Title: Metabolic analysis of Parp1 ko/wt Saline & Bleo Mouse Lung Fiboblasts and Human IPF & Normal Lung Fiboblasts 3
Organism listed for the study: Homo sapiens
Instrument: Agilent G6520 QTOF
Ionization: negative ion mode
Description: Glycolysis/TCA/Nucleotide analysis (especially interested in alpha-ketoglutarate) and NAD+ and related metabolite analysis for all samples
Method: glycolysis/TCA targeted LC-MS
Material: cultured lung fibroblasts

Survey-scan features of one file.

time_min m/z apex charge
8.28 311.168 6.8e2 -
8.30 1036.054 8.0e2 -
8.30 174.992 7.3e2 -
8.32 832.512 1.5e3 -
8.32 176.988 1.4e3 -
8.32 347.008 7.8e2 -
8.32 842.589 7.0e2 -
8.32 604.325 6.4e2 -
8.33 305.022 1.0e3 -
8.33 858.975 7.4e2 -
8.33 969.002 6.1e2 -
8.33 840.005 6.0e2 -
8.35 159.101 1.1e3 -
8.35 173.107 9.3e2 -
8.35 201.109 5.9e2 -
8.37 235.180 1.5e3 -
8.37 833.515 6.4e2 -
8.38 822.528 8.8e2 -
8.38 797.519 6.8e2 -
8.38 168.077 6.4e2 -
8.40 806.495 1.4e3 1
8.40 820.513 8.5e2 -
8.40 263.046 6.1e2 -
8.42 815.561 1.2e3 -
8.42 340.992 1.0e3 -
8.42 279.231 7.7e2 -
8.42 174.059 7.4e2 -
8.42 994.035 6.5e2 -
8.42 481.962 6.1e2 -
8.43 311.164 7.1e2 -
8.47 796.513 1.3e3 -
8.47 999.015 1.2e3 -
8.47 816.571 9.8e2 1
8.47 798.522 9.6e2 -
8.47 182.049 9.3e2 -
8.47 1034.987 6.6e2 -
8.47 800.540 6.5e2 -
8.48 323.103 9.2e2 -
8.50 201.146 7.6e2 -
8.50 123.043 5.9e2 -
8.52 773.519 8.9e2 -
8.52 199.096 8.8e2 -
8.52 199.170 8.3e2 -
8.52 301.156 7.0e2 -
8.52 757.976 6.0e2 -
8.53 776.537 1.0e3 -
8.53 170.082 8.7e2 -
8.53 177.040 8.0e2 -
8.53 165.975 6.8e2 -
8.53 825.539 6.4e2 -
8.53 469.939 6.3e2 -
8.55 301.161 8.9e2 -
8.55 340.999 6.4e2 -
8.55 786.771 6.3e2 -
8.57 791.552 1.2e3 -
8.57 151.044 8.5e2 -
8.57 168.076 7.6e2 -
8.57 203.083 7.6e2 -
8.57 262.067 5.8e2 -
8.58 174.991 9.2e2 -
8.58 773.515 8.5e2 -
8.58 846.493 6.0e2 -
8.58 116.017 5.8e2 -
8.60 157.049 8.2e2 -
8.60 756.482 6.9e2 -
8.62 278.153 1.6e3 -
8.62 271.083 6.7e2 -
8.63 824.540 1.1e3 -
8.63 323.108 8.5e2 -
8.63 183.099 6.9e2 -
8.63 156.989 5.9e2 -
8.65 293.176 7.5e2 -
8.65 330.202 7.2e2 -
8.65 203.091 6.4e2 -
8.67 763.523 1.3e3 -
8.67 725.530 5.8e2 -
8.68 173.094 1.0e3 -
8.70 227.139 8.0e2 -
8.70 143.070 7.0e2 -
8.70 182.069 6.4e2 -
8.70 340.995 6.3e2 -
8.72 189.113 1.2e3 -
8.72 206.082 8.7e2 -
8.72 280.150 8.3e2 -
8.72 249.975 5.8e2 -
8.73 263.054 6.5e2 -
8.75 747.502 1.4e3 1
8.75 235.178 8.7e2 -
8.75 897.018 7.4e2 -
8.75 142.020 5.9e2 -
8.77 684.604 8.5e2 -
8.77 269.248 8.3e2 -
8.77 308.114 6.2e2 -
8.78 449.310 1.3e3 -
8.78 884.005 6.9e2 -
8.80 735.494 7.9e2 -
8.80 387.018 6.2e2 -
8.82 113.021 7.8e2 -
8.82 427.263 7.2e2 -
8.83 286.098 6.7e2 -
